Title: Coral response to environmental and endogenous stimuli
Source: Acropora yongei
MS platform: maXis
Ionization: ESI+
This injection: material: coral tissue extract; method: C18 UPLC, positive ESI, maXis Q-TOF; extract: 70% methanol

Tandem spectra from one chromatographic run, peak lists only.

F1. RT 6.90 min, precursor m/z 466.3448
294.315: 100.00, 295.318: 19.01, 312.327: 16.43, 392.294: 5.95, 155.010: 4.85, 313.330: 3.73, 296.321: 3.14, 393.294: 1.94, 142.022: 1.88, 198.053: 1.71

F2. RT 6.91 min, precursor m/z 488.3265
445.268: 100.00, 176.992: 51.81, 446.278: 27.12, 195.003: 17.33, 145.997: 15.47, 427.257: 14.44, 120.967: 14.07, 365.303: 11.09, 177.997: 9.60, 428.258: 7.92

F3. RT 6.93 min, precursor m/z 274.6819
104.106: 100.00, 162.947: 73.78, 184.073: 69.14, 192.956: 57.47, 180.956: 46.80, 136.932: 40.77, 210.967: 40.06, 240.026: 35.45, 112.989: 34.74, 172.949: 34.03

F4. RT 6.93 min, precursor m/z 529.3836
473.300: 100.00, 104.106: 44.87, 499.833: 8.03, 492.380: 6.70, 474.299: 5.88, 262.042: 4.25, 469.421: 4.25, 440.102: 4.13, 105.107: 3.96, 468.257: 3.96

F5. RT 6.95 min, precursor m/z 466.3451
294.316: 100.00, 312.326: 22.64, 295.319: 19.19, 155.011: 6.96, 392.292: 5.87, 313.331: 4.52, 98.983: 2.70, 448.319: 2.69, 296.323: 2.25, 142.026: 1.94

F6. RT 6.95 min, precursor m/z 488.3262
445.269: 100.00, 176.991: 51.56, 446.268: 21.03, 120.967: 13.49, 195.003: 11.09, 365.300: 10.47, 447.278: 10.11, 488.322: 7.63, 355.227: 6.74, 145.998: 6.21

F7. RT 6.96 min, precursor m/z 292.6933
210.968: 100.00, 192.956: 98.34, 172.954: 55.22, 136.930: 50.83, 154.939: 43.41, 118.920: 39.84, 184.072: 38.45, 228.979: 28.56, 104.105: 26.66, 193.967: 21.42

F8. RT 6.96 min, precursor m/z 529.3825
473.299: 100.00, 104.106: 48.27, 474.311: 19.23, 471.276: 15.91, 373.118: 9.41, 473.159: 8.85, 280.041: 8.72, 485.261: 8.44, 488.307: 8.30, 374.264: 8.16

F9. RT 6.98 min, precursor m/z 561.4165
466.803: 100.00, 444.845: 80.52, 366.332: 77.93, 499.337: 75.30, 281.180: 71.42, 305.937: 71.42, 188.913: 70.13, 249.116: 70.13, 403.321: 70.13, 501.332: 70.13

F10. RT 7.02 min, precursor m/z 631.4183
327.193: 100.00, 328.200: 40.82, 293.112: 8.78, 382.852: 7.75, 326.716: 7.62, 310.101: 7.50, 403.885: 7.37, 346.837: 7.23, 175.147: 7.10, 570.339: 6.59

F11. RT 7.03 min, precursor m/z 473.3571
327.205: 100.00, 219.101: 66.32, 296.704: 60.03, 372.852: 58.98, 407.171: 58.98, 355.109: 56.87, 363.189: 55.82, 459.279: 55.82, 471.420: 54.76, 104.104: 51.60

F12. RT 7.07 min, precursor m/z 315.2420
145.101: 100.00, 131.084: 95.65, 159.117: 79.79, 117.069: 60.35, 105.070: 57.91, 133.099: 53.61, 129.068: 47.61, 147.115: 46.39, 119.085: 42.80, 183.113: 26.44

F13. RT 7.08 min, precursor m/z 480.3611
308.331: 100.00, 309.332: 34.11, 142.024: 33.23, 310.339: 25.51, 326.346: 25.51, 203.919: 18.63, 227.103: 18.63, 280.300: 18.33, 309.159: 17.76, 131.086: 17.48

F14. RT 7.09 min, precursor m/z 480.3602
308.332: 100.00, 309.336: 25.63, 184.073: 17.35, 142.031: 16.19, 327.351: 15.80, 477.331: 13.87, 225.155: 13.29, 393.300: 13.29, 324.070: 12.52, 107.961: 11.76

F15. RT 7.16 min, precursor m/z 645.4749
132.100: 100.00, 104.107: 95.87, 178.104: 49.79, 309.218: 28.08, 117.055: 23.97, 135.086: 23.60, 315.153: 23.22, 383.011: 23.22, 359.247: 21.71, 355.219: 20.60

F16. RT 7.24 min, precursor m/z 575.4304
369.117: 100.00, 363.958: 85.02, 551.147: 81.26, 393.859: 80.01, 392.257: 75.04, 431.195: 75.04, 387.287: 73.79, 309.245: 72.54, 135.120: 67.53, 205.085: 66.28

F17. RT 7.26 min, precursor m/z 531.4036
445.277: 100.00, 474.285: 100.00, 359.262: 98.21, 425.240: 98.21, 173.085: 96.48, 262.938: 91.23, 409.172: 85.93, 444.353: 85.93, 225.922: 84.20, 323.163: 77.16

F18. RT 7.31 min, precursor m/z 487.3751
367.196: 100.00, 365.403: 49.46, 343.199: 44.02, 403.281: 36.97, 213.167: 35.34, 405.305: 33.16, 368.192: 32.06, 250.122: 31.53, 315.153: 30.99, 426.292: 30.99

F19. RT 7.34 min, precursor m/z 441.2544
287.985: 100.00, 135.007: 88.62, 200.137: 84.81, 405.260: 81.01, 270.091: 74.71, 317.134: 74.71, 269.176: 72.17, 336.970: 72.17, 379.230: 72.17, 273.109: 69.63

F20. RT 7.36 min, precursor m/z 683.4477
353.209: 100.00, 354.210: 27.83, 355.286: 16.75, 286.838: 14.78, 292.998: 14.28, 480.759: 13.79, 412.868: 13.31, 322.180: 13.05, 413.289: 13.05, 400.248: 12.81

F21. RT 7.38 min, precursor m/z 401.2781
399.304: 100.00, 185.014: 22.51, 173.098: 22.22, 366.946: 20.76, 172.962: 19.89, 360.381: 18.71, 293.224: 18.13, 134.070: 17.54, 163.147: 17.54, 227.187: 16.96

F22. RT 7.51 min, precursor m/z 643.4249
341.178: 100.00, 342.181: 26.17, 359.184: 13.46, 401.268: 4.45, 305.255: 4.13, 447.009: 3.94, 140.138: 3.88, 359.104: 3.88, 329.205: 3.81, 341.064: 3.81

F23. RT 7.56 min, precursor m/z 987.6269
357.239: 100.00, 355.223: 83.01, 356.233: 26.73, 358.240: 26.27, 653.348: 16.99, 356.270: 7.26, 654.353: 7.26, 357.184: 6.98, 685.111: 5.97, 359.257: 5.88

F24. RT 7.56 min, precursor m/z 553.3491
211.146: 100.00, 223.145: 62.16, 197.132: 59.13, 149.096: 52.44, 225.165: 48.58, 121.065: 45.56, 197.097: 41.70, 213.125: 41.70, 133.099: 41.50, 479.255: 39.28

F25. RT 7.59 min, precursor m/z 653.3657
337.270: 100.00, 635.344: 30.03, 338.273: 25.63, 575.312: 23.79, 471.244: 22.63, 341.179: 15.25, 379.180: 14.78, 457.275: 14.78, 123.040: 14.55, 295.143: 14.55

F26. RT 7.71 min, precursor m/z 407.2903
295.154: 100.00, 281.172: 59.75, 161.129: 42.68, 354.368: 42.06, 314.836: 40.22, 169.102: 36.57, 195.038: 35.36, 186.101: 34.74, 139.959: 34.14, 291.842: 33.52

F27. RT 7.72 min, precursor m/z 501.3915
313.104: 100.00, 223.087: 98.56, 226.947: 91.30, 237.062: 91.30, 301.145: 89.86, 180.072: 86.98, 301.087: 84.10, 499.324: 82.60, 271.166: 81.16, 445.258: 73.91

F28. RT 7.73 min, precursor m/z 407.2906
295.152: 100.00, 169.048: 66.49, 281.171: 58.54, 351.377: 36.94, 347.245: 35.81, 204.889: 33.53, 184.073: 32.97, 163.075: 30.68, 321.174: 30.68, 347.302: 30.68

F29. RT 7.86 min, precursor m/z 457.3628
365.985: 100.00, 116.075: 88.35, 222.068: 88.35, 123.080: 85.48, 311.135: 82.61, 455.332: 82.61, 411.942: 79.66, 163.138: 73.87, 367.219: 71.00, 327.251: 69.53

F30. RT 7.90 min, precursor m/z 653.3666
349.210: 100.00, 350.214: 29.10, 575.308: 27.29, 635.334: 20.64, 609.349: 19.31, 636.340: 16.37, 593.323: 12.81, 351.209: 8.47, 158.964: 7.91, 577.318: 7.63

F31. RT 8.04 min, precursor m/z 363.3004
179.142: 100.00, 180.145: 14.64, 123.079: 13.95, 109.064: 11.80, 105.068: 8.56, 145.099: 6.61, 124.084: 6.34, 161.131: 6.27, 95.083: 5.19, 163.154: 4.86

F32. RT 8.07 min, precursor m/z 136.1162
121.088: 100.00, 120.079: 46.07, 106.064: 24.63, 122.092: 22.92, 93.064: 12.52, 119.068: 12.32, 124.071: 11.46, 134.116: 11.46, 105.060: 10.40, 134.090: 10.40

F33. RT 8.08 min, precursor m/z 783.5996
403.279: 100.00, 404.282: 47.73, 407.276: 22.13, 385.271: 20.21, 534.837: 6.19, 406.326: 5.66, 218.120: 5.23, 589.153: 5.14, 243.934: 4.97, 384.261: 4.79

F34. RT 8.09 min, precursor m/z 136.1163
121.087: 100.00, 120.079: 28.81, 106.063: 15.05, 122.096: 13.92, 107.075: 11.49, 134.094: 8.74, 105.052: 7.12, 103.054: 6.79, 92.045: 6.15, 123.095: 5.02

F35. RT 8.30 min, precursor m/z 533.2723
515.243: 100.00, 516.242: 21.68, 518.236: 13.95, 307.170: 12.27, 334.400: 11.26, 123.040: 10.59, 309.158: 10.59, 252.118: 10.42, 516.165: 9.92, 402.832: 9.58

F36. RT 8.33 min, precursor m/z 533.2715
515.240: 100.00, 516.243: 45.09, 505.244: 27.64, 518.215: 24.02, 117.089: 22.38, 243.953: 22.38, 262.928: 21.05, 388.267: 20.74, 374.120: 20.07, 387.832: 19.08

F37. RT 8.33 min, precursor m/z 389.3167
179.142: 100.00, 123.079: 29.13, 205.160: 23.47, 122.104: 23.27, 177.127: 21.52, 165.134: 16.52, 99.085: 14.78, 149.092: 14.34, 193.160: 14.34, 194.160: 13.70

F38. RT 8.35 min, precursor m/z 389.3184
179.142: 100.00, 177.127: 57.57, 123.081: 27.32, 187.147: 22.83, 107.086: 22.51, 323.239: 21.86, 163.151: 20.90, 163.108: 20.58, 121.101: 19.93, 244.927: 19.93

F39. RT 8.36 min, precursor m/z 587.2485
496.184: 100.00, 585.375: 100.00, 429.307: 98.44, 527.232: 93.84, 526.157: 92.28, 459.252: 90.80, 158.961: 89.24, 402.837: 89.24, 131.086: 87.69, 566.011: 86.13

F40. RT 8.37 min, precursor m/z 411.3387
135.081: 100.00, 353.282: 89.45, 175.105: 64.36, 191.110: 54.79, 147.080: 42.24, 150.131: 39.60, 121.064: 33.98, 227.149: 29.37, 109.068: 27.73, 161.096: 26.73

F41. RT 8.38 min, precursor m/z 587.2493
527.202: 100.00, 483.246: 97.28, 496.331: 85.12, 176.995: 77.01, 235.120: 77.01, 288.919: 75.68, 510.216: 75.68, 296.919: 72.96, 484.213: 72.96, 236.131: 70.30

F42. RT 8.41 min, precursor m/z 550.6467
339.145: 100.00, 365.312: 86.45, 263.164: 85.14, 300.911: 82.45, 346.159: 82.45, 489.210: 79.75, 207.129: 76.99, 494.382: 76.99, 477.401: 75.67, 222.193: 71.60

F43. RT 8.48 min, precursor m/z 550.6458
139.110: 100.00, 319.909: 98.49, 263.138: 94.04, 289.145: 88.04, 509.245: 83.59, 355.211: 80.62, 356.209: 79.10, 291.121: 77.59, 307.139: 77.59, 339.221: 77.59

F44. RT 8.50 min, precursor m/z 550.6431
366.915: 100.00, 262.928: 94.37, 151.077: 90.11, 325.989: 88.74, 267.117: 87.29, 175.010: 84.48, 311.149: 81.66, 546.389: 77.47, 226.950: 74.66, 411.289: 61.95

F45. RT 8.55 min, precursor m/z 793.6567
381.295: 100.00, 382.300: 53.08, 435.320: 15.88, 453.325: 12.20, 229.243: 8.89, 184.075: 8.41, 383.299: 8.06, 227.132: 7.46, 404.228: 7.35, 321.174: 7.23

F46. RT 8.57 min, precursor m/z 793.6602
381.298: 100.00, 453.334: 17.14, 431.299: 16.27, 371.178: 14.54, 207.100: 13.67, 487.335: 13.45, 381.237: 13.01, 382.294: 13.01, 124.007: 12.15, 667.858: 12.15

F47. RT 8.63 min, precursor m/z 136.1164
121.086: 100.00, 106.063: 36.65, 134.094: 30.96, 120.078: 27.59, 122.088: 9.78, 94.078: 8.76, 107.073: 8.32, 118.063: 8.17, 92.055: 7.89, 122.091: 7.15

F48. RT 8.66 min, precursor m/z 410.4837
189.091: 100.00, 150.123: 78.78, 191.105: 78.78, 269.156: 59.31, 159.074: 55.92, 103.012: 54.24, 214.246: 51.68, 169.970: 48.28, 381.272: 48.28, 163.149: 47.44

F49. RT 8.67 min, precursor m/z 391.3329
179.142: 100.00, 261.146: 21.88, 207.140: 15.38, 351.007: 14.90, 180.143: 14.66, 182.147: 14.43, 107.085: 14.18, 123.079: 13.70, 207.177: 13.70, 335.263: 13.46

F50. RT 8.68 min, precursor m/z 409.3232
189.090: 100.00, 190.097: 56.93, 147.078: 44.43, 203.110: 43.07, 135.119: 36.38, 161.095: 35.55, 137.059: 33.06, 269.155: 33.06, 164.152: 32.23, 177.091: 31.93

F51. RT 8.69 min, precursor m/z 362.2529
149.023: 100.00, 219.151: 38.78, 93.068: 36.54, 342.353: 34.85, 300.087: 29.22, 320.248: 28.10, 346.204: 28.10, 162.126: 27.55, 314.289: 25.86, 150.079: 24.17

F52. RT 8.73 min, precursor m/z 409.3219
189.090: 100.00, 254.173: 72.80, 165.091: 69.92, 147.082: 68.95, 283.166: 66.02, 161.098: 62.16, 291.172: 60.21, 121.103: 54.35, 195.076: 54.35, 203.101: 54.35

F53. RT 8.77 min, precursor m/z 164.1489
134.095: 100.00, 135.103: 95.17, 120.079: 38.06, 149.119: 28.91, 148.112: 24.34, 146.094: 23.85, 64.990: 19.76, 118.966: 19.27, 107.083: 16.38, 133.076: 16.38

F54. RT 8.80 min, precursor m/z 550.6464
491.315: 100.00, 107.973: 90.19, 195.098: 81.66, 200.945: 75.59, 332.834: 70.71, 255.170: 69.48, 531.356: 68.25, 375.315: 67.06, 461.225: 67.06, 436.252: 65.83

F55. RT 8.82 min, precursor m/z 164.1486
135.104: 100.00, 149.118: 62.50, 134.095: 40.16, 120.077: 18.18, 147.073: 14.01, 120.095: 11.36, 136.105: 11.36, 146.097: 10.80, 147.097: 10.23, 94.061: 9.66

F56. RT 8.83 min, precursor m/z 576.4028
574.485: 100.00, 335.081: 85.37, 287.975: 76.82, 306.900: 76.82, 221.119: 74.38, 174.949: 70.75, 356.909: 70.75, 249.103: 69.50, 327.824: 68.31, 227.100: 64.63

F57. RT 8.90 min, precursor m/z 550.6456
503.365: 100.00, 150.127: 85.27, 419.180: 80.85, 382.294: 77.94, 409.225: 77.94, 338.141: 73.52, 331.144: 72.06, 280.900: 69.11, 163.110: 67.65, 299.341: 67.65

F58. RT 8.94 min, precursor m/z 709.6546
367.317: 100.00, 365.303: 53.03, 368.320: 23.52, 366.303: 11.00, 369.318: 3.44, 595.900: 2.00, 226.955: 1.94, 243.305: 1.88, 365.356: 1.88, 411.209: 1.82

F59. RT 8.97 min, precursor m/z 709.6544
365.303: 100.00, 367.317: 92.24, 366.305: 19.37, 368.317: 18.42, 158.963: 8.85, 224.018: 8.01, 572.737: 7.65, 173.025: 7.42, 424.799: 7.06, 302.792: 6.94

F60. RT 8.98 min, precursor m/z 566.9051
226.950: 100.00, 158.965: 30.20, 521.299: 18.35, 251.162: 14.99, 532.835: 11.19, 256.269: 10.74, 309.173: 10.74, 368.316: 10.74, 353.915: 10.52, 144.007: 9.84

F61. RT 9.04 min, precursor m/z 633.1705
226.949: 100.00, 158.961: 30.10, 390.322: 28.05, 345.235: 27.55, 362.844: 27.05, 543.366: 27.05, 337.151: 26.53, 294.946: 22.96, 476.884: 22.96, 631.413: 22.96

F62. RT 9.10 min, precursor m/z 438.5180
98.917: 100.00, 240.278: 96.74, 203.099: 93.43, 109.099: 91.80, 150.127: 88.55, 265.066: 83.60, 333.248: 83.60, 184.892: 77.03, 242.284: 77.03, 205.089: 75.41

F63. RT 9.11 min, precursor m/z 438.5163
214.253: 100.00, 242.283: 99.10, 139.078: 55.37, 291.238: 50.90, 304.169: 50.00, 268.300: 45.53, 242.883: 43.75, 121.066: 42.87, 133.981: 41.97, 275.167: 41.97

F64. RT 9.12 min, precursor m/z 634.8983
226.951: 100.00, 632.494: 31.76, 374.303: 22.64, 442.440: 20.75, 633.194: 19.49, 472.813: 18.24, 158.962: 17.61, 339.289: 17.61, 294.962: 16.98, 532.349: 16.36

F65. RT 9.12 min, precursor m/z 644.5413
500.478: 100.00, 518.497: 61.38, 262.255: 58.40, 501.482: 47.19, 519.495: 37.16, 280.256: 36.28, 226.949: 28.91, 282.909: 21.83, 349.285: 18.29, 642.407: 17.70

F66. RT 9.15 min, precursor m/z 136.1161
121.087: 100.00, 120.079: 51.81, 106.063: 29.20, 134.096: 22.58, 91.055: 10.19, 122.090: 10.10, 133.092: 6.45, 132.077: 6.20, 94.073: 5.43, 107.072: 5.43

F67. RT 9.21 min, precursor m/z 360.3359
158.964: 100.00, 201.000: 61.23, 278.899: 57.13, 106.083: 56.10, 355.376: 56.10, 305.203: 53.08, 90.972: 52.05, 160.080: 50.00, 167.146: 50.00, 222.107: 50.00

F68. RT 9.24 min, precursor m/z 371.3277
111.043: 100.00, 101.059: 79.30, 129.055: 71.88, 213.153: 21.30, 111.120: 19.23, 352.396: 15.69, 184.024: 14.20, 312.305: 13.90, 130.997: 13.01, 167.005: 12.43

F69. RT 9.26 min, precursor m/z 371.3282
111.043: 100.00, 101.058: 63.23, 129.053: 55.27, 135.003: 17.25, 102.060: 15.25, 147.063: 15.00, 253.099: 14.00, 130.055: 13.50, 355.193: 13.00, 196.107: 8.25

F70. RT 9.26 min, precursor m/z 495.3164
158.961: 100.00, 226.951: 73.41, 247.924: 63.69, 107.965: 51.31, 260.967: 51.31, 323.147: 48.65, 323.175: 48.65, 352.917: 48.65, 441.210: 45.11, 363.797: 44.22

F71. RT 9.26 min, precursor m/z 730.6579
393.297: 100.00, 394.295: 27.59, 226.951: 13.42, 158.963: 10.73, 161.807: 7.66, 265.958: 7.54, 573.872: 7.15, 394.201: 6.90, 395.303: 6.90, 294.941: 6.64

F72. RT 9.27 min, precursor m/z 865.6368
495.298: 100.00, 393.299: 60.21, 394.298: 17.90, 496.299: 14.66, 497.299: 13.73, 388.873: 9.88, 398.917: 9.26, 417.379: 9.11, 493.131: 8.95, 592.810: 8.80

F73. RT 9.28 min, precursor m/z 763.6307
393.297: 100.00, 394.300: 34.57, 395.302: 13.35, 336.939: 3.50, 294.944: 2.78, 465.209: 2.51, 135.009: 2.43, 226.949: 2.40, 231.097: 2.40, 337.859: 2.36

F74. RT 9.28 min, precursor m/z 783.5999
393.296: 100.00, 413.264: 55.47, 394.299: 22.47, 414.269: 13.53, 415.269: 10.36, 243.945: 4.51, 336.942: 4.31, 395.306: 4.31, 294.934: 4.17, 395.224: 4.17

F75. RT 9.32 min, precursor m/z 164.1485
135.103: 100.00, 149.118: 57.47, 134.095: 56.93, 121.088: 18.92, 148.112: 16.15, 136.111: 13.37, 91.049: 11.80, 133.069: 10.94, 146.094: 10.77, 120.078: 10.59

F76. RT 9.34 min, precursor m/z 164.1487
135.102: 100.00, 134.095: 81.49, 120.079: 20.75, 149.121: 18.24, 148.112: 12.83, 121.084: 12.45, 146.097: 12.20, 118.071: 11.57, 106.068: 9.31, 134.118: 8.05

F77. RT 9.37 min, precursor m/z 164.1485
135.103: 100.00, 134.095: 66.65, 149.118: 48.14, 164.145: 34.13, 121.086: 26.25, 122.060: 10.14, 136.103: 9.99, 123.089: 9.66, 92.047: 9.18, 147.087: 8.86

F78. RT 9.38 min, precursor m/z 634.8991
226.953: 100.00, 158.963: 22.73, 393.298: 21.81, 294.938: 18.48, 296.994: 17.88, 599.883: 17.58, 560.437: 16.37, 289.151: 16.06, 272.859: 15.15, 140.959: 14.84

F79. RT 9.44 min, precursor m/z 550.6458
548.580: 100.00, 181.080: 91.15, 150.972: 87.36, 120.985: 75.95, 413.250: 75.95, 263.122: 74.66, 306.171: 73.45, 183.062: 70.88, 349.857: 69.59, 173.080: 68.34

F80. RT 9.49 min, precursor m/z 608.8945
200.952: 100.00, 336.926: 20.04, 265.970: 17.19, 407.214: 15.04, 223.164: 14.09, 337.841: 14.09, 226.950: 12.89, 227.958: 12.89, 277.183: 12.89, 133.989: 12.41

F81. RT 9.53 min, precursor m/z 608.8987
200.954: 100.00, 158.967: 17.43, 233.109: 16.52, 446.289: 16.52, 125.134: 15.60, 606.501: 15.60, 463.307: 15.37, 271.023: 14.90, 197.073: 14.67, 217.089: 14.67

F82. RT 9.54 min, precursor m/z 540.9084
200.954: 100.00, 226.953: 19.49, 252.876: 12.71, 346.213: 12.71, 538.406: 12.08, 539.367: 12.08, 318.865: 11.65, 474.287: 11.65, 427.376: 11.44, 181.081: 10.17

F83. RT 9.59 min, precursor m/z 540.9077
200.951: 100.00, 201.952: 20.85, 336.961: 19.03, 203.057: 17.82, 242.099: 17.82, 325.806: 16.61, 371.267: 16.31, 377.215: 15.71, 234.148: 15.41, 311.290: 15.10

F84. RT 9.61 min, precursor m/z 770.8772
226.951: 100.00, 430.914: 32.79, 158.963: 22.78, 362.913: 20.84, 497.294: 18.88, 497.045: 17.50, 200.949: 16.39, 364.016: 15.55, 437.801: 15.28, 465.222: 15.28

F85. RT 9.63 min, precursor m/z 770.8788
226.951: 100.00, 362.920: 33.52, 430.910: 27.29, 294.935: 25.15, 158.959: 24.60, 338.178: 15.67, 184.070: 15.41, 420.890: 15.41, 637.331: 15.41, 586.771: 15.14

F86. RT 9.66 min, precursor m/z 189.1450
134.096: 100.00, 149.119: 67.04, 128.971: 15.41, 158.079: 14.10, 174.121: 13.67, 120.078: 13.01, 148.105: 13.01, 159.084: 13.01, 121.075: 12.59, 156.084: 12.59

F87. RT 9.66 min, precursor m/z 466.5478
263.122: 100.00, 184.887: 96.30, 461.661: 88.89, 323.210: 87.06, 464.311: 83.36, 195.099: 79.66, 349.183: 77.78, 226.959: 70.37, 409.217: 66.67, 279.198: 64.84

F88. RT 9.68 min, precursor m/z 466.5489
129.988: 100.00, 127.113: 59.20, 464.301: 58.24, 107.960: 54.36, 321.131: 52.40, 158.962: 50.48, 363.222: 49.52, 242.293: 46.60, 246.918: 46.60, 263.874: 41.73

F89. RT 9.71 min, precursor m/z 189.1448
134.095: 100.00, 149.121: 80.96, 134.118: 16.80, 100.010: 16.54, 122.967: 16.30, 161.114: 16.30, 174.130: 16.30, 148.109: 15.04, 135.097: 14.78, 134.141: 13.54

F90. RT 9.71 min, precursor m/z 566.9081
226.951: 100.00, 158.963: 49.05, 393.299: 16.43, 565.396: 15.48, 210.101: 14.05, 233.104: 13.33, 197.969: 12.85, 107.963: 12.38, 133.085: 12.38, 159.964: 12.38

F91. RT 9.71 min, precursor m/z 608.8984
200.951: 100.00, 158.964: 28.88, 226.951: 22.89, 607.389: 18.26, 268.958: 17.16, 475.407: 17.16, 266.974: 16.89, 306.902: 16.63, 320.222: 16.08, 514.450: 16.08

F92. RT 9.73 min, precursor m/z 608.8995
200.950: 100.00, 336.926: 18.85, 226.951: 16.47, 235.148: 14.69, 339.017: 12.70, 422.868: 11.90, 246.153: 11.31, 339.248: 11.31, 270.976: 11.11, 366.889: 10.91

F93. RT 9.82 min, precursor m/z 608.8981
200.950: 100.00, 606.336: 14.99, 263.122: 14.32, 268.942: 14.10, 271.871: 13.43, 378.917: 12.98, 294.933: 12.52, 379.448: 12.52, 270.969: 12.30, 607.375: 12.08

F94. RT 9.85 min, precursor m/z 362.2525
158.965: 100.00, 185.897: 93.68, 150.857: 84.15, 195.165: 73.04, 230.063: 73.04, 202.875: 69.88, 149.117: 68.25, 358.440: 68.25, 216.920: 65.09, 240.049: 65.09

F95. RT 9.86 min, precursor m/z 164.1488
135.103: 100.00, 134.095: 48.14, 148.110: 24.38, 136.107: 23.46, 121.086: 19.97, 149.118: 19.21, 120.079: 18.68, 94.061: 5.62, 105.054: 5.54, 132.080: 5.24

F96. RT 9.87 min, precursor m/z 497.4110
158.963: 100.00, 226.954: 98.15, 230.921: 28.78, 385.230: 26.90, 90.974: 23.88, 141.953: 22.74, 495.319: 20.46, 135.845: 18.57, 217.084: 18.57, 455.404: 18.57

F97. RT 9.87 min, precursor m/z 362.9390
158.962: 100.00, 240.053: 45.40, 242.051: 24.50, 320.225: 23.30, 360.338: 20.08, 90.973: 19.68, 230.058: 19.68, 268.221: 19.68, 305.136: 19.28, 271.179: 18.88

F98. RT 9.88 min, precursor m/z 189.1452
149.117: 100.00, 134.093: 85.25, 174.110: 24.68, 135.099: 20.89, 115.054: 13.93, 107.085: 13.71, 132.073: 12.24, 145.086: 12.02, 160.100: 10.97, 146.094: 10.13

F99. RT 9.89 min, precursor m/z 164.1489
135.103: 100.00, 134.096: 62.21, 149.119: 31.37, 136.108: 15.58, 148.111: 14.29, 120.080: 12.56, 150.122: 10.61, 107.072: 9.25, 121.085: 6.62, 108.081: 5.57

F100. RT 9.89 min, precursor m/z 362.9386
158.963: 100.00, 226.951: 65.85, 149.020: 49.08, 324.369: 47.21, 361.151: 45.94, 90.979: 40.37, 232.051: 39.74, 96.077: 38.52, 162.012: 38.52, 361.272: 37.88

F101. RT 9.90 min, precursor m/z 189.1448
134.096: 100.00, 149.119: 55.76, 174.116: 24.82, 108.902: 13.24, 160.133: 13.24, 128.958: 11.57, 173.103: 10.63, 135.100: 10.45, 172.112: 10.08, 105.069: 9.89

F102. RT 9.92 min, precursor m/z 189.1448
134.095: 100.00, 149.120: 57.76, 135.097: 31.40, 117.068: 18.88, 144.086: 16.94, 174.127: 15.55, 173.104: 14.44, 118.063: 14.17, 135.126: 14.17, 150.118: 13.89

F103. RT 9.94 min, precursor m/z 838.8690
430.913: 100.00, 362.926: 56.54, 226.954: 27.51, 294.939: 23.74, 498.902: 19.19, 430.990: 18.18, 405.911: 16.42, 635.906: 15.41, 158.965: 14.90, 566.918: 14.39

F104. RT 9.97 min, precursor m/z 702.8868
226.952: 100.00, 362.925: 23.22, 294.943: 22.68, 158.966: 18.75, 430.914: 18.21, 393.300: 15.71, 193.083: 11.61, 452.345: 10.89, 309.170: 10.71, 498.902: 10.53

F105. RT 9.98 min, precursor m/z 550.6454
128.948: 100.00, 426.295: 88.38, 158.973: 85.52, 332.049: 84.04, 547.453: 82.61, 200.947: 81.18, 334.884: 79.71, 433.355: 79.71, 442.454: 78.27, 371.158: 76.84

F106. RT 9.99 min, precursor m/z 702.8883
226.951: 100.00, 158.962: 21.01, 362.917: 14.95, 200.956: 14.79, 295.168: 11.09, 451.881: 10.25, 294.934: 9.92, 174.948: 9.58, 388.851: 9.58, 310.931: 8.57

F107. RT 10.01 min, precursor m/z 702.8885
226.949: 100.00, 362.922: 37.79, 158.962: 30.59, 294.934: 13.79, 331.145: 12.81, 692.774: 12.40, 254.867: 10.80, 700.374: 10.80, 337.111: 10.40, 256.962: 10.20

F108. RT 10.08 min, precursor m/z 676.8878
200.952: 100.00, 294.937: 33.23, 404.914: 31.67, 336.923: 29.49, 226.952: 27.95, 108.962: 19.57, 324.005: 18.95, 137.052: 18.32, 310.928: 18.02, 381.296: 17.70

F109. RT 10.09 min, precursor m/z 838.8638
226.950: 100.00, 430.910: 47.29, 294.939: 26.46, 498.905: 22.71, 362.928: 22.29, 158.963: 15.83, 242.932: 14.17, 413.892: 12.71, 503.906: 11.46, 689.436: 11.46

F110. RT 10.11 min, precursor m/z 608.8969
200.976: 100.00, 337.020: 16.97, 473.237: 16.97, 606.479: 16.97, 223.162: 15.41, 341.250: 15.41, 158.983: 14.10, 442.351: 14.10, 606.557: 14.10, 214.113: 13.57

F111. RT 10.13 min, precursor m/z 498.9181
158.983: 100.00, 226.979: 45.65, 163.097: 11.65, 161.037: 11.09, 497.309: 10.91, 360.185: 10.72, 429.303: 10.72, 111.016: 10.17, 90.985: 9.98, 242.865: 9.80

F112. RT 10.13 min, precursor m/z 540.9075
200.977: 100.00, 538.655: 29.49, 135.019: 29.25, 539.388: 27.69, 198.019: 20.10, 253.906: 17.75, 268.961: 17.24, 237.170: 16.46, 252.904: 14.88, 106.075: 14.62

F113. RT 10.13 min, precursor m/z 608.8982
200.975: 100.00, 226.982: 35.96, 275.130: 26.03, 252.914: 24.32, 336.986: 23.29, 194.980: 20.54, 328.917: 20.54, 471.130: 20.20, 130.004: 18.84, 456.909: 18.15

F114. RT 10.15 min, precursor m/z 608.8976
200.951: 100.00, 336.927: 24.60, 226.950: 23.51, 132.984: 15.67, 298.914: 15.14, 287.056: 14.87, 195.137: 14.60, 236.969: 14.05, 309.168: 14.05, 492.263: 14.05

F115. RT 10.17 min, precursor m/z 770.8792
226.950: 100.00, 362.925: 29.64, 158.963: 21.20, 294.934: 17.52, 200.945: 17.36, 336.919: 13.83, 430.917: 11.98, 291.029: 11.36, 705.850: 10.44, 216.923: 10.29

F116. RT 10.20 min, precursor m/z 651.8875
226.947: 100.00, 243.940: 46.48, 158.962: 34.94, 649.433: 19.71, 242.943: 18.31, 175.033: 16.61, 281.112: 16.33, 294.934: 16.05, 175.958: 15.77, 168.037: 15.49

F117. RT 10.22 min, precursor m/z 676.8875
200.952: 100.00, 226.953: 48.51, 336.926: 29.93, 393.301: 24.55, 405.838: 19.17, 309.033: 18.57, 320.858: 18.26, 615.490: 17.37, 473.296: 17.07, 311.929: 16.77

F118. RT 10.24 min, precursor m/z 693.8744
226.950: 100.00, 200.952: 46.51, 216.920: 41.87, 362.919: 33.89, 352.898: 27.56, 353.917: 27.56, 158.954: 23.25, 206.897: 20.26, 354.904: 20.26, 401.193: 18.93
